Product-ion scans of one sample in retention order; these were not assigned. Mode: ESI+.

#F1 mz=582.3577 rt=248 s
73.032 = 12 / 80.057 = 16 / 87.046 = 14 / 89.062 = 85 / 90.065 = 4 / 102.069 = 32 /
111.075 = 4 / 124.082 = 29 / 133.087 = 100 / 134.090 = 6 / 146.094 = 10 / 155.100 = 11 /
177.113 = 33 / 221.139 = 4

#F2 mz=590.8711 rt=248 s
87.046 = 10 / 89.062 = 69 / 102.069 = 16 / 124.082 = 16 / 133.087 = 100 / 144.078 = 10 /
155.100 = 12 / 177.113 = 43 / 221.139 = 10 / 343.167 = 39 / 344.174 = 57 / 345.178 = 8 /
468.252 = 16 / 469.259 = 11

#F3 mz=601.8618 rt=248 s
73.032 = 7 / 80.057 = 10 / 87.046 = 9 / 89.062 = 66 / 102.069 = 24 / 124.082 = 25 /
131.071 = 5 / 133.087 = 100 / 134.090 = 6 / 144.078 = 9 / 146.095 = 11 / 155.100 = 13 /
177.113 = 41 / 221.139 = 8

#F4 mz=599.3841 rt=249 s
73.032 = 7 / 80.057 = 10 / 87.046 = 11 / 89.062 = 70 / 102.069 = 18 / 124.082 = 15 /
131.071 = 5 / 133.087 = 100 / 144.078 = 17 / 146.094 = 6 / 155.100 = 11 / 166.091 = 9 /
177.113 = 43 / 221.139 = 12

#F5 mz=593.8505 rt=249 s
89.062 = 29 / 102.069 = 7 / 124.081 = 6 / 133.087 = 44 / 144.078 = 7 / 177.112 = 19 /
221.139 = 5 / 343.167 = 59 / 344.173 = 100 / 345.179 = 30 / 468.252 = 19 / 469.258 = 21 /
470.266 = 32 / 471.269 = 9

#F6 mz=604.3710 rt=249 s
73.031 = 10 / 80.057 = 15 / 87.046 = 13 / 89.062 = 78 / 102.069 = 30 / 111.074 = 4 /
124.082 = 28 / 131.071 = 5 / 133.087 = 100 / 134.090 = 7 / 146.095 = 12 / 155.100 = 13 /
177.113 = 34 / 221.139 = 6

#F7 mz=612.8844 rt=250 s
80.057 = 6 / 87.046 = 9 / 89.062 = 62 / 102.069 = 14 / 124.082 = 15 / 131.071 = 5 /
133.087 = 100 / 134.090 = 6 / 144.078 = 11 / 146.095 = 8 / 155.100 = 12 / 166.091 = 6 /
177.113 = 46 / 221.139 = 11

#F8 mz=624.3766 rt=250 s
87.046 = 8 / 89.062 = 59 / 102.069 = 13 / 124.082 = 15 / 133.087 = 100 / 134.090 = 7 /
144.078 = 24 / 146.094 = 7 / 155.100 = 12 / 166.091 = 15 / 177.113 = 51 / 188.103 = 9 /
221.139 = 14 / 622.032 = 50

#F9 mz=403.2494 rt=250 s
58.047 = 11 / 73.032 = 44 / 80.057 = 29 / 87.046 = 20 / 89.062 = 100 / 90.066 = 3 /
102.070 = 28 / 111.074 = 5 / 115.076 = 6 / 124.081 = 16 / 131.071 = 3 / 133.087 = 63 /
134.089 = 4 / 177.114 = 12

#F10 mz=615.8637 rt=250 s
80.057 = 6 / 87.046 = 9 / 89.062 = 71 / 102.069 = 15 / 124.082 = 17 / 131.071 = 6 /
133.087 = 100 / 134.090 = 6 / 144.078 = 14 / 146.095 = 8 / 155.100 = 10 / 166.091 = 8 /
177.113 = 45 / 221.139 = 11

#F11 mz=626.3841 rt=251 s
73.032 = 9 / 80.057 = 13 / 87.046 = 11 / 89.062 = 68 / 102.069 = 27 / 111.074 = 4 /
124.082 = 27 / 131.071 = 6 / 133.087 = 100 / 134.090 = 6 / 146.095 = 12 / 155.100 = 13 /
177.113 = 36 / 221.139 = 6

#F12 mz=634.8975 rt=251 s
80.057 = 6 / 87.046 = 9 / 89.062 = 59 / 102.069 = 15 / 124.082 = 15 / 131.071 = 6 /
133.087 = 100 / 134.090 = 6 / 144.078 = 11 / 146.095 = 8 / 155.100 = 13 / 166.091 = 6 /
177.113 = 48 / 221.139 = 13

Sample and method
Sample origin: Homo sapiens
Acquired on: maXis
Preparation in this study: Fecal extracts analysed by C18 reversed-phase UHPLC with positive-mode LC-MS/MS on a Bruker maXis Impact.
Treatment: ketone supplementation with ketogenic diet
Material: feces
Method: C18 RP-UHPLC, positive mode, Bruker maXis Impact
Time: post supplementation
Title: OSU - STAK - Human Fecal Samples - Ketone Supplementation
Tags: fecal, ketone, human
Repository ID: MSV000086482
